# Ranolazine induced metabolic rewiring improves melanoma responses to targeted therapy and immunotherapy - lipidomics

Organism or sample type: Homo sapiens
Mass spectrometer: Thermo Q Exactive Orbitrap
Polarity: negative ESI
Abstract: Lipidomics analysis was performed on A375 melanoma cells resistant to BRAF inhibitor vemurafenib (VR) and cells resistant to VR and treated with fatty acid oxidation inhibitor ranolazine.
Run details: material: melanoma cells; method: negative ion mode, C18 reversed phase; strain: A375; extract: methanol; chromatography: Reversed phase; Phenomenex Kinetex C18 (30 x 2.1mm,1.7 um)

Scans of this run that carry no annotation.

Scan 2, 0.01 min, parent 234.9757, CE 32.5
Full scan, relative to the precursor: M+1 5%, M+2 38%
59.012 100
207.952 11
148.939 3
73.943 3
175.962 3
218.278 2
142.091 2

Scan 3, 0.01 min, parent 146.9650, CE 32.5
61.987 100

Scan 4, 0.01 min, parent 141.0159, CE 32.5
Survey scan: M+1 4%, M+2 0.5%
59.012 100

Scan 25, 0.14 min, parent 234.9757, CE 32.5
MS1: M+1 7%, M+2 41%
59.012 100
207.953 5
131.972 3
231.819 2
83.963 2
101.117 2

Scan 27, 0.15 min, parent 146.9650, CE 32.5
61.987 100

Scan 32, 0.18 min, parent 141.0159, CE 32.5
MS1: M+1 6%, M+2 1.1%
59.012 100

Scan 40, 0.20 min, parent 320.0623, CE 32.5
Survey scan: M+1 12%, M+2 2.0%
110.023 100
128.034 30
240.051 27
111.007 12
172.061 6
196.061 5
86.023 5
146.045 3
216.051 3
284.040 2
302.053 2

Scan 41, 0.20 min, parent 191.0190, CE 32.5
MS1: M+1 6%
111.007 100
87.007 42
85.028 26
191.019 15
129.018 8
57.033 5
133.013 3
173.009 3

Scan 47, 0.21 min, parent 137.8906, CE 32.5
137.891 100
100.925 3
93.860 1
92.101 1

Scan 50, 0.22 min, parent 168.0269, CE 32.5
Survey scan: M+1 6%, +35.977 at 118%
78.958 100
168.027 96
100.039 69
140.032 10
98.023 6
150.055 4
86.969 4
150.016 3

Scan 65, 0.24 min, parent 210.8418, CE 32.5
92.927 100
94.924 100

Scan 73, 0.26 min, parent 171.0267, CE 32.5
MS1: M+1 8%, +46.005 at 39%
89.023 100

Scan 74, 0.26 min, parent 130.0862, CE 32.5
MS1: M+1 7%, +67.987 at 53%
130.086 100
88.039 6

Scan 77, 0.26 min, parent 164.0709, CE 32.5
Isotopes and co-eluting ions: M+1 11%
147.044 100
164.071 55
72.008 38
104.034 12
103.054 4
91.054 2

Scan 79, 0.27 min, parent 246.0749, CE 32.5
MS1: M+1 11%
164.071 100
147.044 36
72.008 8
92.927 4
92.098 2

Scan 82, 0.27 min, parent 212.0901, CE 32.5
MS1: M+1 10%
130.086 100
88.039 6
154.061 2
59.012 2

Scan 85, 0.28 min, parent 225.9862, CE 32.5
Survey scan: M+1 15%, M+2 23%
168.027 100
61.987 11
225.986 9
100.039 5
92.098 3
100.977 3

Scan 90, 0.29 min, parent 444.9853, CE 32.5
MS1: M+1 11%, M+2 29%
116.971 100
141.016 13
59.012 7
198.975 4
280.896 4
92.927 4
198.891 2

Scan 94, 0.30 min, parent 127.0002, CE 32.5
59.012 100
92.102 3
85.028 2

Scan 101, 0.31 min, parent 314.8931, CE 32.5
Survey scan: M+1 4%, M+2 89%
92.927 100
116.971 5
150.886 4

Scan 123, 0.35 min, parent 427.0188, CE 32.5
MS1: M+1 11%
141.016 100
59.012 31
92.100 12
92.927 9
94.924 8
344.978 5
99.005 4
346.690 4
70.057 4
75.107 4
269.339 4

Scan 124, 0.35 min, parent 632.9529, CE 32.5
141.016 100
59.012 28
304.941 27
222.937 24
386.945 14
223.019 11
116.971 7
305.023 7
92.927 6
306.684 5
585.514 4
271.116 4
420.252 4
234.098 4

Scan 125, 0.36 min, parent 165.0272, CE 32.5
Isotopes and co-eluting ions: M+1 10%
83.024 100
96.968 7
149.008 3

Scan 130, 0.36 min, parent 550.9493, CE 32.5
141.016 100
59.012 26
222.936 14
304.938 12
223.019 8
116.971 6
92.103 6
386.941 5
92.097 5
94.924 3
546.716 3
482.518 3
203.190 3
227.007 2

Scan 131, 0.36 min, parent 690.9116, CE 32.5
116.971 100
362.899 50
141.016 35
280.896 28
198.893 26
92.100 25
537.300 21
445.780 20
296.157 19
224.926 18
178.113 17
349.041 16

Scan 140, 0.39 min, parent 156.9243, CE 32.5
96.968 100
59.012 55
78.958 34
138.914 12
113.925 4
156.924 4
113.096 3
98.973 2

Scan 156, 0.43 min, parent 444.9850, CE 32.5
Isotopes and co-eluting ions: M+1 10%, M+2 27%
116.971 100
141.016 13
92.102 10
94.939 8
260.787 7
96.070 7
59.012 7

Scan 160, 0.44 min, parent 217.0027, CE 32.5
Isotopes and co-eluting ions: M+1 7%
96.968 100
59.012 88
78.958 41
217.002 23
174.992 23
198.918 10
132.980 5
108.012 4
110.965 4
75.985 4
71.020 3

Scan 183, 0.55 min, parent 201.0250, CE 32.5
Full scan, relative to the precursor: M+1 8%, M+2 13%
59.012 100
201.026 21
78.958 17
157.035 6
69.883 2

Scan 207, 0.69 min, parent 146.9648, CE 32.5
61.987 100
